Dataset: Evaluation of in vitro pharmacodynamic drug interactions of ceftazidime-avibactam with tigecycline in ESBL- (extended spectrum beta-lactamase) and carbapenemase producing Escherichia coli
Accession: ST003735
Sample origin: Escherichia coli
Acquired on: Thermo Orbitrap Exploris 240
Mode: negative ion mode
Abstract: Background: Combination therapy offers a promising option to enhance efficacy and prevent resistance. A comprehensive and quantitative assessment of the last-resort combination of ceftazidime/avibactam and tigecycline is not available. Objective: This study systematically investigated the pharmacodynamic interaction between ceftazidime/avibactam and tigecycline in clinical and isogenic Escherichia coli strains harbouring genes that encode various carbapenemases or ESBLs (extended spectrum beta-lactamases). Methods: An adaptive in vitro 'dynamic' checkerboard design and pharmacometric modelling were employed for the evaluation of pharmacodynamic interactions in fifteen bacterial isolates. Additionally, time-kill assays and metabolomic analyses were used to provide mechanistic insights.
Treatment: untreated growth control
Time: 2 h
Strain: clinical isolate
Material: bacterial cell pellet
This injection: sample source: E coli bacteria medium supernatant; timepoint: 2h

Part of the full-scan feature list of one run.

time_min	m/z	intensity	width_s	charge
13.50	304.9792	8.1e4	10	-
13.52	173.0044	8.7e4	56	-
13.52	172.8302	8.2e4	11	1
13.54	73.0295	4.2e5	13	-
13.54	822.6263	1.1e5	11	3
13.54	136.8634	8.6e4	28	-
13.56	170.8334	1.7e5	11	-
13.56	168.8364	1.2e5	11	-
13.56	386.0167	1.1e5	9	-
13.58	83.0251	4.6e5	6	-
13.59	141.0171	2.0e6	3	-
13.59	155.0019	7.4e5	4	-
13.59	208.9347	5.6e5	25	-
13.60	127.0014	2.2e5	278	-
13.60	179.0383	1.9e5	53	-
13.62	106.0412	3.3e5	3	-
13.62	313.9311	2.6e5	19	-
13.65	134.8948	6.6e5	4	-
13.66	258.0384	2.5e5	9	-
13.67	141.0170	2.1e6	7	-
13.67	184.9858	5.0e5	4	-
13.67	146.9662	3.2e5	5	-
13.68	156.9910	3.7e5	28	-
13.69	61.0181	1.8e6	3	-
13.70	232.9248	1.3e5	21	-
13.71	61.0181	1.8e6	3	-
13.71	133.0143	1.1e6	6	-
13.71	184.9858	7.7e5	4	1
13.71	235.9537	2.4e5	24	-
13.73	116.9287	6.4e5	13	-
13.74	141.0170	2.0e6	5	-
13.74	252.9787	9.8e4	25	-
13.75	61.0181	1.9e6	4	-
13.75	146.9661	3.2e5	7	-
13.75	250.9817	2.5e5	26	-
13.75	286.9120	2.0e5	21	-
13.75	278.0006	1.9e5	23	-
13.75	288.9090	9.2e4	21	-
13.82	210.9318	2.1e5	26	-
13.83	133.0143	1.3e6	7	-
13.84	808.6224	2.6e5	10	3
13.85	61.0181	1.8e6	3	-
13.85	89.0245	4.4e5	20	-
13.86	155.0019	6.9e5	15	-
13.86	220.9711	8.8e4	27	-
13.87	429.0882	4.0e5	23	1
13.87	65.0146	2.4e5	10	-
13.87	340.1130	2.0e5	6	1
13.87	356.0871	9.7e4	5	1
13.88	179.0383	1.8e5	7	-
13.90	134.8950	6.9e5	6	-
13.91	83.0251	5.6e5	8	-
13.91	91.0302	1.1e5	48	-
13.92	155.0019	7.0e5	3	-
13.92	274.1410	9.7e4	5	-
13.92	96.9602	9.5e4	27	-
13.92	356.1720	8.8e4	43	-
13.93	191.0199	6.8e5	3	-
13.94	106.0412	3.2e5	8	-
13.94	306.0767	2.6e5	15	-
13.94	179.0382	1.6e5	3	-
13.95	428.1271	8.2e4	7	-
13.95	136.8633	8.1e4	8	-
13.96	61.0181	2.1e6	9	-
13.96	411.1502	9.4e5	9	-
13.96	73.0295	5.1e5	14	-
13.96	426.0226	2.3e5	12	-
13.96	263.4754	2.1e5	11	-
13.96	235.9738	1.2e5	14	-
13.97	155.0019	7.4e5	3	-
13.97	779.3421	2.7e5	4	1
13.97	489.0932	2.3e5	6	1
13.97	801.3244	1.6e5	6	1
13.97	487.1351	1.1e5	7	1
13.97	97.2930	9.3e4	6	-
13.98	505.9885	1.2e6	11	1
13.98	445.0878	5.2e5	6	1
13.98	427.1239	4.6e5	8	-
13.98	235.9917	8.8e4	8	-
13.98	587.9788	7.9e4	11	-
13.99	236.9880	3.4e5	8	-
13.99	205.0354	1.9e5	9	-
13.99	412.1537	1.5e5	9	1
13.99	314.9655	9.3e4	7	-
14.00	433.1319	1.3e5	11	1
14.02	61.0183	2.0e6	4	-
14.02	341.1470	1.0e5	6	-
14.02	527.9704	9.9e4	14	1
14.03	119.0171	2.7e5	113	-
14.03	337.0779	1.7e5	7	1
14.03	449.1060	1.3e5	12	1
14.06	61.0181	2.0e6	4	-
14.06	83.0251	4.9e5	14	-
14.06	89.0245	4.6e5	20	-
14.08	235.9537	2.5e5	13	-
14.10	116.9287	6.1e5	14	-
14.10	402.0114	2.1e5	8	-
14.11	156.9910	3.6e5	21	-
14.11	91.0302	9.4e4	21	-
14.12	208.9347	6.1e5	11	-
14.13	134.8948	4.8e5	8	-
14.14	141.0170	1.9e6	8	-
14.14	155.0019	7.0e5	5	-
14.14	273.8832	8.9e4	12	-
14.15	272.8833	4.5e5	11	-
14.15	313.9311	2.6e5	11	-
14.15	210.9317	2.3e5	11	-
14.15	286.9121	2.2e5	10	-
14.16	61.0183	1.8e6	3	-
14.16	96.9697	2.7e5	193	-
14.16	288.9090	8.8e4	11	-
14.19	155.0019	7.0e5	7	-
14.20	604.0698	1.3e5	5	1
14.21	620.0532	4.1e5	6	1
14.21	402.9953	1.0e5	5	-
14.21	309.5234	8.9e4	6	2
14.25	178.1213	5.2e5	4	-
14.25	106.0412	3.1e5	4	-
14.26	180.1217	1.6e5	9	-
14.26	277.1015	1.1e5	14	-
14.26	397.2128	8.4e4	9	-
14.28	173.1045	2.2e6	8	1
14.28	162.0982	1.8e5	10	-
14.28	539.3883	1.3e5	7	-
14.28	395.2335	9.8e4	9	-
14.29	136.0995	6.4e5	9	-
14.29	381.2388	2.2e5	9	-
14.29	359.2569	1.8e5	8	-
14.29	131.0827	1.7e5	9	-
14.29	533.3681	1.2e5	6	-
14.29	575.3648	1.1e5	8	-
14.29	353.2366	8.3e4	7	-
14.30	61.0181	2.0e6	13	-
14.30	742.0678	6.6e5	6	1
14.30	184.9858	6.4e5	12	-
14.31	261.1277	3.2e5	16	-
14.31	375.2187	1.0e5	9	-
14.31	160.0825	9.1e4	16	-
14.35	237.0832	9.4e4	17	-
14.36	89.0245	4.0e5	3	-
14.37	61.0181	1.8e6	4	-
14.37	179.0383	2.0e5	33	-
14.38	155.0019	7.6e5	8	-
14.38	146.9661	4.4e5	19	-
14.38	355.9784	8.7e4	26	-
14.38	444.0564	8.4e4	28	-
14.39	141.0170	1.8e6	40	-
14.42	155.0019	6.9e5	3	-
14.43	156.9910	3.5e5	9	-
14.45	83.0251	5.3e5	8	-
14.45	106.0412	4.0e5	3	-
14.48	78.9591	2.1e5	6	-
14.51	156.9910	3.4e5	3	-
14.52	61.0182	1.9e6	3	-
14.52	184.9858	5.3e5	19	1
14.52	65.0146	2.2e5	3	-
14.53	155.0019	7.5e5	6	-
14.54	78.9591	6.1e5	3	-
14.56	191.0199	7.5e5	3	1
14.56	134.8948	5.1e5	18	-
14.56	156.9910	3.4e5	3	-
14.56	196.9027	8.0e4	8	1
14.57	83.0251	4.6e5	4	-
14.57	305.0689	3.2e5	7	2
14.57	65.0146	2.5e5	3	-
14.57	611.1445	2.4e5	8	1
14.58	155.0019	7.4e5	3	-
14.58	195.9060	5.8e5	9	1
14.58	244.9525	5.2e5	4	1
14.58	272.8833	4.7e5	14	-
14.58	115.0038	2.4e5	23	-
14.58	226.9420	2.3e5	4	-
14.58	266.9005	1.3e5	4	-
14.59	166.9753	2.0e6	4	1
14.59	78.9591	1.2e6	4	-
14.59	205.0355	2.7e5	6	1
14.59	322.9300	2.1e5	3	-
14.59	192.9115	1.9e5	9	-
14.59	236.9881	1.1e5	6	-
14.59	188.9573	8.0e4	8	-
14.60	246.0620	6.7e5	8	1
14.60	228.0515	2.8e5	6	1
14.60	137.0278	8.4e4	24	-
14.60	87.0088	8.2e4	375	-
14.60	71.0139	8.1e4	51	-
14.61	73.0295	4.6e5	23	-
14.61	442.0175	1.2e5	9	1
14.63	482.9615	2.7e5	12	1
14.66	155.0019	7.0e5	5	-
14.66	146.9661	4.8e5	3	-
14.68	233.1215	3.4e5	11	-
14.68	249.0955	1.1e5	10	-
14.69	145.0984	2.3e5	9	-
14.69	325.0838	1.9e5	9	1
14.69	325.2261	8.3e4	7	-
14.70	146.9661	5.5e5	7	-
14.70	150.1152	1.7e5	10	-
14.72	61.0181	1.9e6	3	-
14.72	155.0019	6.6e5	3	-
14.74	209.0771	9.4e4	11	-
14.75	83.0251	5.1e5	7	-
14.75	73.0296	4.5e5	7	-
14.75	106.0412	2.6e5	4	-
14.75	179.0383	1.8e5	16	-
14.78	156.9910	3.4e5	38	-
14.80	179.0383	1.9e5	4	-
14.82	630.1035	8.9e4	6	2
14.83	579.0270	1.1e6	6	1
14.83	184.9858	3.9e5	29	-
14.83	289.0101	1.9e5	8	2
14.83	601.0090	1.6e5	6	1
14.83	638.9646	9.2e4	5	1
14.84	402.9955	3.0e5	7	1
14.84	616.9828	8.5e4	6	1
14.85	300.0010	1.0e5	6	-
14.87	155.0019	7.6e5	15	-
14.87	179.0383	1.8e5	11	-
14.87	355.9784	9.9e4	30	-
14.88	141.0171	1.7e6	3	-
14.90	106.0412	2.0e5	2	-
14.91	146.9661	5.1e5	8	-
14.95	83.0251	5.4e5	8	-
14.95	106.0412	3.2e5	4	1
15.00	314.9306	1.1e5	48	-
15.03	116.9287	6.0e5	16	-
15.04	179.0383	1.6e5	2	-
15.05	155.0019	7.5e5	5	-
15.06	141.0171	1.7e6	18	-
15.06	132.8680	2.8e5	12	-
15.06	763.6963	2.6e5	7	2
15.06	66.1855	7.8e4	4	-
15.07	112.9374	1.1e5	6	-
15.10	155.0019	7.9e5	4	-
15.12	179.0383	1.8e5	6	-
15.12	247.9901	9.8e4	47	-
15.13	66.1855	2.8e5	4	-
15.13	66.2413	1.1e5	4	-
15.13	173.0044	9.9e4	163	-
15.14	61.0181	2.0e6	2	-
15.14	73.0295	4.7e5	24	-
15.14	628.6361	1.3e5	9	-
15.15	606.6545	8.5e5	8	2
15.15	614.6410	4.1e5	8	2
15.15	625.6322	2.7e5	8	2
15.16	191.0199	3.9e5	6	1
15.16	617.6454	2.8e5	9	2
15.16	136.8918	1.6e5	40	-
15.16	644.6100	8.5e4	6	1
15.17	61.0181	2.0e6	11	-
15.17	205.0354	1.9e5	7	-
15.17	636.6231	1.6e5	10	2
15.18	155.0019	7.9e5	8	-
15.18	180.9237	9.8e4	69	-
15.18	170.8334	9.2e4	11	-
15.19	116.9286	6.1e5	6	-
15.19	83.0251	5.9e5	8	-
15.19	106.0412	3.8e5	3	-
15.19	65.0146	2.9e5	43	-
15.22	844.7225	5.5e5	7	2
15.24	278.0006	2.3e5	70	-
15.24	146.9661	2.3e5	3	-
15.26	61.0181	1.8e6	3	-
15.28	179.0383	1.7e5	11	-
15.29	146.9661	3.3e5	13	-
15.30	141.0171	1.6e6	9	-
15.35	83.0251	4.9e5	3	-
15.36	355.9784	1.0e5	32	-
15.40	83.0251	5.3e5	4	-
15.41	61.0181	1.9e6	10	-
15.43	155.0019	8.2e5	3	-
15.43	860.2200	2.0e5	7	2
15.44	156.9910	3.2e5	13	1
15.44	159.8940	9.3e4	5	-
15.45	438.5844	2.1e5	10	2
15.46	160.8929	1.3e5	17	-
15.47	237.8713	1.7e5	16	-
15.48	238.8702	1.9e5	16	-
15.48	179.0383	1.8e5	6	-
15.48	234.8723	1.7e5	14	-
15.49	240.8709	2.6e5	17	-
15.49	162.8936	2.0e5	14	-
15.49	242.8729	1.1e5	14	-
15.49	236.8706	9.6e4	18	-
15.50	560.1449	1.4e5	8	2
15.50	156.8950	1.1e5	16	-
15.51	239.8716	9.8e4	13	-
15.51	161.8942	8.2e4	18	-
15.52	116.9287	5.8e5	14	-
15.52	156.9910	3.3e5	4	-
15.54	83.0251	4.7e5	8	-
15.57	286.9121	3.7e5	61	-
15.57	273.8832	9.6e4	60	-
15.58	313.9311	3.2e5	34	-
15.60	61.0182	1.8e6	4	-
15.60	141.0170	1.7e6	25	-
15.63	133.0144	1.7e6	10	-
15.66	61.0182	1.9e6	3	-
15.66	83.0251	5.0e5	12	-
15.66	232.9248	2.4e5	69	-
15.66	106.0412	2.1e5	4	-
15.66	288.9090	1.6e5	49	-
15.68	328.9591	8.7e4	33	-
15.70	65.0146	2.0e5	13	-
15.71	116.9287	6.0e5	30	-
15.72	133.0144	2.0e6	5	-
15.74	382.5510	1.8e5	39	2
15.75	133.0144	2.2e6	2	-
15.75	432.5589	2.8e5	22	2
15.75	840.6976	2.1e5	10	2
15.76	61.0181	1.9e6	7	-
15.76	155.0019	8.2e5	16	-
15.76	524.6265	1.5e5	6	2
15.77	179.0383	1.8e5	24	-
15.78	60.0174	2.2e6	2	1
15.78	614.1472	1.6e5	7	3
15.78	222.9681	8.3e4	42	-
15.79	315.9381	8.2e4	10	1
15.80	61.0181	1.7e6	4	-
15.80	73.0295	4.4e5	43	-
15.81	356.8822	1.3e5	6	-
15.81	354.8814	9.1e4	6	-
15.82	668.1648	1.0e6	4	3
15.82	191.0199	7.7e5	5	1
15.82	205.0355	3.7e5	6	1
15.82	236.9880	3.7e5	4	-
15.82	353.8826	8.8e4	6	-
15.83	155.0019	8.4e5	5	-
15.83	306.0767	2.6e5	9	1
15.84	273.8911	1.1e5	7	-
15.84	722.1825	9.4e4	6	3
15.86	83.0251	5.0e5	6	-
15.86	220.9711	2.2e5	43	-
15.90	657.8334	7.9e4	6	3
15.92	65.0146	2.4e5	13	-
15.94	278.0006	2.8e5	123	-
15.94	355.9784	1.2e5	132	-
15.96	136.8633	8.4e4	16	-
15.97	133.0143	2.2e6	3	-
16.00	141.0170	1.7e6	57	-
16.00	155.0019	8.4e5	13	-
16.00	132.8680	3.1e5	6	-
16.01	83.0251	5.0e5	4	-
16.02	179.0383	1.9e5	9	-
16.02	173.9578	7.9e4	20	-
16.03	89.0245	5.4e5	100	-
16.03	363.6112	7.9e4	9	2
16.06	156.9910	3.5e5	46	-
16.10	121.0296	1.7e5	358	-
16.13	179.0383	1.8e5	6	-
16.14	209.9343	1.1e5	131	-
16.15	210.9318	4.9e5	132	-
16.15	165.0195	4.6e5	112	-
16.15	719.4993	2.8e5	6	3
16.16	208.9347	1.2e6	132	-
16.16	250.9817	6.3e5	117	-
16.16	665.4816	1.1e5	6	3
16.17	89.0245	5.3e5	50	-
16.18	61.0181	1.8e6	7	-
16.18	293.0287	8.8e4	36	-
16.19	252.9787	2.5e5	106	-
16.19	132.8680	1.8e5	8	-
16.19	328.9591	1.2e5	126	-
16.20	83.0251	5.8e5	18	-
16.20	235.9537	2.5e5	152	-
16.20	65.0146	2.4e5	13	-
16.21	268.9015	8.2e4	120	-
16.22	61.0181	1.8e6	4	-
16.22	155.0019	8.3e5	4	-
16.28	73.0295	4.1e5	21	-
16.29	288.9091	2.4e5	129	-
16.30	230.5299	1.2e5	10	-
16.31	155.0019	8.7e5	5	-
16.33	106.0412	2.6e5	3	-
16.36	172.9581	8.8e5	36	-
16.36	535.0846	1.7e5	21	2
16.37	116.9286	7.2e5	16	-
16.38	155.0019	9.1e5	3	-
16.38	156.9910	2.8e5	21	-
16.39	286.9121	5.9e5	135	-
16.40	61.0181	1.8e6	5	-
16.43	61.0181	1.8e6	2	-
16.43	116.9286	8.3e5	4	-
16.45	73.0295	4.2e5	10	-
16.46	132.8680	1.8e5	71	-
16.48	61.0181	1.8e6	4	-
16.49	179.0383	1.8e5	23	-
16.50	116.9286	9.0e5	6	-
16.50	273.8832	1.9e5	92	-
16.51	65.0146	3.5e5	8	1
16.51	192.9115	2.2e5	90	-
16.52	272.8833	9.2e5	108	-
16.52	83.0251	6.7e5	13	-
16.54	287.9116	9.1e4	127	-
16.56	172.9580	9.9e5	7	-
16.56	350.8610	1.5e5	95	-
16.57	116.9286	9.3e5	3	-
16.62	133.0143	2.2e6	7	-
16.62	61.0181	1.8e6	9	-
16.62	116.9286	9.4e5	4	-
16.66	179.0383	1.9e5	18	-
